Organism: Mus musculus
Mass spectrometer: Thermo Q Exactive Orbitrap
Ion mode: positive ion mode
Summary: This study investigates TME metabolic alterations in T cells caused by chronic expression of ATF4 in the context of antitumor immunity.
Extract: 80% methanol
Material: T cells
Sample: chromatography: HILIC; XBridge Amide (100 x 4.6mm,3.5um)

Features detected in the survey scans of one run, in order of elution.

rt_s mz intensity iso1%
751 755.9535 1.6e5 -
751 562.9279 1.5e5 -
751 228.9920 1.3e5 -
751 878.9585 1.3e5 -
753 436.9623 3.1e5 -
753 146.0139 1.9e5 -
753 271.9807 1.9e5 -
753 496.9573 1.4e5 -
753 79.0290 9.5e4 -
755 332.9514 3.3e5 -
755 104.0083 2.6e5 -
755 268.9149 1.9e5 -
755 169.9800 1.5e5 -
755 164.9298 1.1e5 -
755 602.9478 9.0e4 -
755 682.9681 6.3e4 -
756 272.9566 4.5e5 -
756 520.9451 1.9e5 -
756 132.0970 1.7e5 -
756 132.0964 1.7e5 -
756 624.9281 1.1e5 -
756 522.9239 9.2e4 -
756 180.9871 8.8e4 -
756 460.9235 8.6e4 -
756 438.9414 7.5e4 -
756 382.9487 6.4e4 -
756 354.9588 6.1e4 -
756 426.9900 5.5e4 -
756 156.0419 4.6e4 -
758 296.9175 3.0e5 -
758 226.9301 1.5e5 -
758 378.9202 1.3e5 -
758 266.9226 1.0e5 -
758 236.9979 1.0e5 -
758 187.1261 8.2e4 -
758 258.9799 8.2e4 -
758 310.9122 7.8e4 -
758 450.0170 7.3e4 -
758 174.1598 5.9e4 -
758 544.9053 5.5e4 -
758 106.0862 5.2e4 -
758 230.9639 5.1e4 -
758 426.0063 4.2e4 -
760 234.9174 3.1e5 -
760 274.9358 2.0e5 -
760 380.8998 1.5e5 -
760 218.9430 1.3e5 -
760 318.8994 1.3e5 -
760 313.1113 9.7e4 -
760 212.9354 9.0e4 -
760 358.9179 8.8e4 -
760 274.9099 8.0e4 -
760 404.0246 7.0e4 -
760 105.0459 6.9e4 -
760 120.9404 6.9e4 -
760 332.8941 5.4e4 -
760 252.9278 5.3e4 -
760 344.9838 4.5e4 -
760 526.8822 4.4e4 -
760 192.0395 3.8e4 -
760 313.0288 3.2e4 -
760 232.9795 2.9e4 -
761 78.9556 3.2e5 -
761 395.4102 1.4e5 -
761 142.9480 1.1e5 -
761 133.0990 1.0e5 -
761 146.9253 9.0e4 -
761 213.2069 8.9e4 -
761 186.9122 8.4e4 -
761 422.0352 6.7e4 -
761 262.9815 6.2e4 -
761 270.8941 5.6e4 -
761 226.9043 4.9e4 -
761 245.2333 4.3e4 -
761 504.9777 3.7e4 -
763 573.9486 3.9e5 -
763 147.1621 1.9e5 -
763 112.0868 1.8e5 -
763 184.9198 1.2e5 -
763 112.1120 9.2e4 -
763 428.0359 9.2e4 -
763 329.0061 8.9e4 -
763 104.1069 6.4e4 -
763 250.8912 6.1e4 -
763 679.9105 5.7e4 -
763 146.1563 4.4e4 -
763 500.0226 4.3e4 -
763 215.2228 4.2e4 -
763 94.0525 3.7e4 -
765 595.9298 2.5e5 -
765 206.0271 1.7e5 -
765 222.0047 1.4e5 -
765 247.0036 1.3e5 -
765 217.1042 5.6e4 -
765 132.1106 4.8e4 -
765 132.1134 2.9e4 -
765 153.0633 2.8e4 -
765 80.9537 2.7e4 -
765 261.1305 2.0e4 -
766 122.9454 1.1e5 -
766 655.9375 3.3e4 -
766 95.0239 3.0e4 -
768 611.9031 5.5e4 -
768 118.0817 4.8e4 -
770 589.9234 7.5e4 -
770 132.1187 5.1e4 -
770 531.9893 4.4e4 -
771 291.1293 2.7e5 9
771 82.0525 7.2e4 -
773 132.0842 5.4e4 -
773 235.1802 3.6e4 -
775 188.1754 1.2e5 -
775 424.1013 3.0e4 -
775 202.8858 2.6e4 -
777 146.1603 1.1e5 -
777 132.0896 3.4e4 -
777 166.0803 2.7e4 -
777 198.7105 2.5e4 -
777 487.9951 2.1e4 -
778 129.1022 3.0e5 -
778 404.0246 1.1e5 -
778 466.0125 4.6e4 -
778 133.0604 2.8e4 -
778 213.1131 2.2e4 -
778 225.2070 1.9e4 -
780 229.1907 3.5e4 -
782 90.1106 1.7e4 -
782 182.1368 1.6e4 -
783 241.0492 1.3e5 -
783 162.0758 6.7e4 -
783 671.9155 2.2e4 -
783 181.1081 2.1e4 -
783 224.1390 1.9e4 -
783 152.1432 1.8e4 -
783 130.1056 1.8e4 -
785 567.9412 1.4e5 -
785 166.0513 7.1e4 -
785 208.0748 3.6e4 -
785 507.9714 2.7e4 -
785 508.0414 2.5e4 -
785 649.9400 2.5e4 -
785 531.9690 1.8e4 -
785 250.1775 1.8e4 -
787 181.0282 3.9e5 -
787 570.9977 3.7e5 28
787 115.1229 3.7e5 6
787 156.0766 3.3e5 -
787 545.9585 1.9e5 15
787 132.1081 1.4e5 -
787 200.0227 1.1e5 -
787 589.9916 1.0e5 32
787 546.9986 8.0e4 36
787 285.1552 7.5e4 -
787 631.0184 6.2e4 -
787 186.0159 5.0e4 -
787 132.1195 4.3e4 -
787 207.1126 4.1e4 -
787 140.0015 3.3e4 -
787 182.0810 3.1e4 -
787 114.0549 2.8e4 -
787 278.0630 2.8e4 -
787 124.0237 2.6e4 -
787 552.9542 2.3e4 -
787 66.0339 2.1e4 -
787 123.0997 1.9e4 -
787 132.1426 1.9e4 -
787 257.2332 1.9e4 -
787 605.9782 1.8e4 -
787 321.0574 1.7e4 -
787 225.1343 1.7e4 -
787 140.1068 1.7e4 -
787 60.0576 1.7e4 -
789 744.0806 5.8e4 -
789 589.0085 5.4e4 -
789 261.0367 2.4e4 -
789 607.0185 2.4e4 -
789 198.1235 1.7e4 -
789 261.1231 1.6e4 -
790 551.9503 3.7e4 -
790 173.0782 3.4e4 -
790 106.0684 1.9e4 -
792 152.0816 1.8e4 -
794 467.9963 4.2e4 -
795 206.0772 2.3e5 13
795 528.9398 2.0e5 -
795 544.9137 1.0e5 -
795 550.9216 6.1e4 -
795 569.9530 5.1e4 -
795 199.0388 3.3e4 -
795 182.0315 2.8e4 -
795 549.9694 2.5e4 -
795 194.0922 2.3e4 -
795 502.0400 2.1e4 -
795 110.0712 1.6e4 -
797 222.0546 1.2e5 -
797 485.9784 5.3e4 -
797 166.0543 3.0e4 -
797 588.8763 2.8e4 -
799 455.0802 1.4e5 -
799 212.1391 2.0e4 -
801 566.8951 4.7e4 -
801 572.9022 2.2e4 -
801 529.9420 1.9e4 -
801 200.1279 1.8e4 -
801 187.1439 1.7e4 -
802 132.1126 3.6e4 -
804 444.0308 1.7e5 11
804 156.1381 1.6e4 -
806 118.0819 5.4e4 -
806 108.0681 2.4e4 -
806 153.0650 2.0e4 -
806 225.1343 1.7e4 -
806 192.1381 1.6e4 -
806 161.1072 1.6e4 -
806 196.8777 1.6e4 -
808 190.0972 4.3e4 -
808 673.0952 2.6e4 -
808 431.3864 2.2e4 -
809 635.1397 1.7e5 30
809 657.1217 5.2e4 -
809 68.1278 3.3e4 -
809 427.0941 2.9e4 -
809 243.2063 2.2e4 -
809 274.2736 2.2e4 -
809 68.1267 1.9e4 -
809 243.1335 1.7e4 -
813 132.1426 2.2e4 -
813 60.0571 1.7e4 -
813 237.1524 1.6e4 -
814 132.0970 2.2e5 -
814 547.9714 1.7e5 22
814 519.0284 1.1e5 -
814 564.9971 1.0e5 32
814 583.9913 3.9e4 -
814 244.1188 1.8e4 -
816 522.9312 2.3e5 13
816 523.9704 1.5e5 24
816 502.0401 2.4e4 -
816 585.9271 2.4e4 -
816 185.1646 2.1e4 -
816 540.9980 2.0e4 -
816 298.0963 1.9e4 -
816 120.1018 1.7e4 -
816 198.1235 1.6e4 -
818 157.0800 2.7e4 -
820 170.0923 5.2e4 -
820 651.1138 5.2e4 -
820 150.0757 3.9e4 -
820 190.1436 1.9e4 -
820 286.2371 1.8e4 -
820 563.9474 1.7e4 -
820 582.8676 1.7e4 -
821 209.1029 4.1e4 -
821 616.1556 2.8e4 -
821 343.2333 2.6e4 -
821 338.1611 2.2e4 -
821 566.9956 1.9e4 -
823 181.1081 1.9e4 -
823 159.0996 1.6e4 -
825 168.0765 1.8e4 -
828 527.9561 5.4e4 -
828 543.9310 3.9e4 -
828 393.2852 3.0e4 -
828 147.0548 1.9e4 -
830 505.9746 1.9e5 -
830 501.0179 1.3e5 -
830 521.9471 1.0e5 -
830 522.9873 5.4e4 -
830 546.9862 5.1e4 -
830 132.0837 4.3e4 -
830 565.9799 3.6e4 -
830 565.9111 2.1e4 -
830 202.1435 1.8e4 -
832 148.0602 2.4e4 -
834 118.0901 5.3e4 -
835 146.1706 4.7e4 -
835 180.0765 2.4e4 -
837 165.1133 3.5e4 -
837 214.1182 2.5e4 -
837 225.1342 2.2e4 -
837 166.0934 2.2e4 -
837 215.2228 2.1e4 -
837 217.1543 1.9e4 -
837 136.0215 1.9e4 -
837 200.8937 1.8e4 -
837 212.1392 1.8e4 -
837 164.1280 1.7e4 -
837 338.1610 1.6e4 -
839 132.0975 1.9e5 -
839 159.1682 7.5e4 -
839 176.1392 4.6e4 -
839 271.2376 4.0e4 -
839 257.2220 3.4e4 -
839 278.8803 2.2e4 -
839 210.1002 1.8e4 -
839 202.8858 1.8e4 -
839 184.1330 1.7e4 -
841 180.9037 7.2e4 -
841 166.0804 3.1e4 -
841 189.0521 1.8e4 -
842 231.1237 4.4e4 -
842 146.1727 2.8e4 -
842 204.2261 2.1e4 -
842 215.1023 1.9e4 -
842 132.0774 1.7e4 -
842 220.1329 1.6e4 -
842 105.1022 1.6e4 -
844 229.2019 2.1e4 -
844 60.0575 2.1e4 -
844 198.1235 1.7e4 -
846 83.0577 2.2e4 -
846 684.2528 2.2e4 -
849 132.1205 3.7e4 -
851 198.2088 2.2e5 -
851 541.0239 1.4e5 -
851 184.1078 6.9e4 -
851 546.9864 5.5e4 -
851 505.9588 3.6e4 -
851 581.0036 2.8e4 -
851 160.1160 1.7e4 -
851 177.1021 1.6e4 -
853 203.1387 6.2e4 -
853 213.1130 2.3e4 -
854 153.0656 2.0e4 -
854 168.0766 1.9e4 -
856 161.1071 1.8e4 -
858 173.1646 2.5e4 -
861 146.1601 8.8e4 -
865 153.0650 1.8e4 -
865 160.1160 1.6e4 -
867 60.0575 2.0e4 -
867 104.0528 1.7e4 -
867 90.1106 1.6e4 -
868 583.9362 3.8e4 -
868 159.0996 1.7e4 -
870 545.9808 1.4e5 -
870 525.0004 1.1e5 27
870 561.9528 7.5e4 -
870 562.9923 7.4e4 -
870 586.9926 4.6e4 -
870 567.9618 4.0e4 -
870 146.0922 2.7e4 -
870 605.9163 2.4e4 -
870 581.0030 2.3e4 -
870 605.9867 1.9e4 -
870 207.0779 1.8e4 -
872 125.0425 1.7e4 -
874 153.0653 2.1e4 -
874 251.1499 1.8e4 -
874 166.0930 1.6e4 -
875 247.1662 4.6e4 -
877 146.1590 8.3e4 -
879 166.0787 3.0e4 -
879 258.6620 2.9e4 -
879 119.0833 2.6e4 -
879 278.8803 2.0e4 -
879 177.1020 1.7e4 -
881 132.0971 2.3e5 -
884 158.9218 1.0e5 -
884 243.1336 1.9e4 -
884 131.0855 1.9e4 -
886 390.9581 3.5e4 -
886 218.2111 2.0e4 -
886 163.0863 1.7e4 -
886 236.1388 1.6e4 -
889 148.0872 1.6e4 -
891 286.2370 1.8e4 -
891 101.1073 1.6e4 -
894 123.0997 1.8e4 -
894 231.1336 1.6e4 -
896 132.0965 2.2e5 -
898 153.0657 2.3e4 -
898 60.0575 1.7e4 -
900 132.0609 2.2e4 -
900 166.0799 2.1e4 -
900 210.1234 1.9e4 -
900 243.1334 1.7e4 -
901 166.0932 2.1e4 -
901 77.0709 2.0e4 -
905 245.0950 5.4e4 -
905 251.1497 2.1e4 -
905 184.9198 1.9e4 -
907 242.6415 1.2e5 23
907 132.1114 4.7e4 -
907 132.1190 4.7e4 -
907 168.0765 2.1e4 -
907 184.1807 1.9e4 -
907 196.1078 1.9e4 -
907 124.0757 1.7e4 -
907 161.0706 1.6e4 -
907 100.0392 1.6e4 -
907 146.1770 1.6e4 -
908 208.0132 2.0e4 -
910 484.2757 7.8e4 25
910 395.4098 5.2e4 -
910 192.1379 1.9e4 -
910 170.1285 1.8e4 -
910 198.1486 1.8e4 -
910 189.0521 1.7e4 -
912 170.0574 2.5e5 5
